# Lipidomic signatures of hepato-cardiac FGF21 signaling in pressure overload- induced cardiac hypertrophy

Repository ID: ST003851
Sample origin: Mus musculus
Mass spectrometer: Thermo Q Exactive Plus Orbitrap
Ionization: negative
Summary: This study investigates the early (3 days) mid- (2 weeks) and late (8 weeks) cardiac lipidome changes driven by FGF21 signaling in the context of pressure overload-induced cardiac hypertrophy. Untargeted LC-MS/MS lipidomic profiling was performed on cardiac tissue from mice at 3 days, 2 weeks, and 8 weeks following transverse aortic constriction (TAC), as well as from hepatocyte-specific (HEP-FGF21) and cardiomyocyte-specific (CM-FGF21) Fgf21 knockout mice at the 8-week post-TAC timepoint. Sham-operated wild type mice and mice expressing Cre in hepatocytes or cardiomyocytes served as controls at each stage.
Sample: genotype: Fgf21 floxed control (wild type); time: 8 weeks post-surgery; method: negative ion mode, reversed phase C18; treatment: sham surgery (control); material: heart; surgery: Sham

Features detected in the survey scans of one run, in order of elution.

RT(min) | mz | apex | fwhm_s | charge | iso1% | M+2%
14.94 | 176.858 | 2.1e5 | 6 | - | - | -
14.94 | 859.589 | 1.9e5 | 9 | - | - | -
14.94 | 206.850 | 1.9e5 | 8 | - | - | -
14.94 | 243.899 | 1.8e5 | 5 | - | - | -
14.94 | 1395.934 | 1.2e5 | 4 | 1 | 61 | -
14.94 | 240.825 | 1.2e5 | 9 | - | - | -
14.94 | 1040.808 | 9.2e4 | 4 | 1 | 73 | -
14.94 | 181.856 | 9.2e4 | 7 | - | - | -
14.94 | 495.029 | 9.0e4 | 60 | - | - | -
14.94 | 207.878 | 8.9e4 | 8 | - | - | -
14.94 | 205.877 | 8.6e4 | 7 | - | - | -
14.94 | 843.594 | 8.1e4 | 7 | 1 | 63 | -
14.94 | 742.633 | 7.9e4 | 7 | - | - | -
14.94 | 591.048 | 7.4e4 | 92 | - | - | -
14.94 | 164.888 | 7.3e4 | 10 | - | - | -
14.94 | 204.878 | 6.7e4 | 6 | - | - | -
14.94 | 627.030 | 6.4e4 | 45 | - | - | -
14.94 | 330.858 | 6.4e4 | 9 | - | - | -
14.94 | 525.056 | 6.0e4 | 43 | - | - | -
14.94 | 401.043 | 5.8e4 | 49 | - | - | -
14.96 | 212.849 | 3.3e5 | 7 | - | - | -
14.96 | 182.861 | 2.8e5 | 7 | - | - | -
14.96 | 179.859 | 2.4e5 | 8 | - | - | -
14.96 | 182.856 | 2.1e5 | 7 | - | - | -
14.96 | 214.851 | 1.5e5 | 7 | - | - | -
14.96 | 211.849 | 1.3e5 | 8 | - | - | -
14.96 | 179.856 | 1.2e5 | 9 | - | - | -
14.96 | 365.025 | 8.7e4 | 33 | - | - | -
14.96 | 161.888 | 6.7e4 | 6 | - | - | -
14.96 | 507.029 | 6.5e4 | 10 | - | - | -
14.96 | 201.879 | 6.3e4 | 4 | - | - | -
14.96 | 587.036 | 6.0e4 | 29 | - | - | -
14.96 | 1483.966 | 5.8e4 | 4 | 1 | 90 | -
14.97 | 601.031 | 7.4e4 | 215 | - | - | -
14.97 | 705.058 | 6.3e4 | 36 | - | - | -
14.97 | 176.997 | 5.9e4 | 12 | - | - | -
14.98 | 182.986 | 7.2e4 | 130 | - | - | -
14.98 | 194.988 | 6.8e4 | 17 | - | - | -
14.98 | 569.025 | 6.5e4 | 86 | - | - | -
14.99 | 353.216 | 6.3e4 | 83 | - | - | -
15.00 | 1469.947 | 2.4e5 | 7 | - | - | -
15.00 | 730.620 | 2.0e5 | 11 | 1 | 29 | -
15.03 | 473.283 | 2.5e5 | 11 | 1 | 33 | -
15.03 | 709.647 | 8.7e4 | 13 | 1 | 49 | -
15.03 | 1027.867 | 8.3e4 | 22 | 1 | 76 | -
15.03 | 481.333 | 7.4e4 | 17 | - | - | -
15.03 | 427.041 | 6.9e4 | 40 | - | - | -
15.03 | 582.530 | 6.8e4 | 10 | - | - | -
15.03 | 701.585 | 6.2e4 | 8 | - | - | -
15.04 | 1470.951 | 2.0e5 | 7 | - | - | -
15.05 | 722.668 | 1.9e5 | 4 | 1 | 54 | -
15.07 | 178.858 | 2.0e5 | 5 | - | - | -
15.07 | 449.007 | 6.5e4 | 40 | - | - | -
15.08 | 736.488 | 7.9e4 | 3 | 2 | 77 | -
15.09 | 230.988 | 7.2e4 | 5 | - | - | -
15.09 | 393.020 | 6.1e4 | 10 | - | - | -
15.09 | 557.044 | 5.8e4 | 7 | - | - | -
15.10 | 748.487 | 1.5e5 | 6 | 2 | 141 | -
15.10 | 549.038 | 6.1e4 | 70 | - | - | -
15.11 | 158.892 | 2.4e5 | 9 | - | - | -
15.11 | 176.858 | 1.0e5 | 7 | - | - | -
15.11 | 635.054 | 7.8e4 | 26 | - | - | -
15.11 | 395.015 | 7.5e4 | 57 | - | - | -
15.11 | 317.007 | 7.4e4 | 6 | - | - | -
15.11 | 279.006 | 6.7e4 | 67 | - | - | -
15.11 | 453.018 | 6.4e4 | 72 | - | - | -
15.11 | 334.998 | 6.4e4 | 29 | - | - | -
15.11 | 613.051 | 6.1e4 | 32 | - | - | -
15.11 | 621.038 | 6.0e4 | 56 | - | - | -
15.11 | 559.022 | 6.0e4 | 17 | - | - | -
15.11 | 673.052 | 5.8e4 | 76 | - | - | -
15.12 | 533.043 | 8.5e4 | 106 | - | - | -
15.12 | 431.016 | 8.1e4 | 29 | - | - | -
15.12 | 527.035 | 8.1e4 | 134 | - | - | -
15.12 | 467.034 | 8.0e4 | 49 | - | - | -
15.12 | 413.026 | 7.7e4 | 40 | - | - | -
15.12 | 235.000 | 7.6e4 | 144 | - | - | -
15.12 | 577.032 | 7.6e4 | 34 | - | - | -
15.12 | 541.051 | 7.2e4 | 168 | - | - | -
15.12 | 517.031 | 7.2e4 | 9 | - | - | -
15.12 | 547.058 | 7.1e4 | 34 | - | - | -
15.12 | 331.023 | 6.2e4 | 24 | - | - | -
15.12 | 531.010 | 6.1e4 | 23 | - | - | -
15.12 | 541.031 | 6.0e4 | 88 | - | - | -
15.12 | 625.033 | 5.8e4 | 13 | - | - | -
15.14 | 641.045 | 7.3e4 | 51 | - | - | -
15.14 | 595.023 | 6.9e4 | 108 | - | - | -
15.14 | 555.030 | 6.4e4 | 32 | - | - | -
15.15 | 210.848 | 2.1e5 | 5 | - | - | -
15.15 | 403.022 | 7.5e4 | 257 | - | - | -
15.15 | 231.005 | 7.0e4 | 106 | - | - | -
15.15 | 252.991 | 6.5e4 | 42 | - | - | -
15.15 | 312.167 | 6.0e4 | 25 | - | - | -
15.15 | 367.020 | 6.0e4 | 13 | - | - | -
15.16 | 1435.966 | 1.1e5 | 6 | 1 | 79 | -
15.16 | 301.012 | 7.1e4 | 37 | - | - | -
15.16 | 315.008 | 7.0e4 | 244 | - | - | -
15.16 | 335.014 | 6.3e4 | 29 | - | - | -
15.16 | 597.056 | 6.3e4 | 95 | - | - | -
15.16 | 176.997 | 6.1e4 | 28 | - | - | -
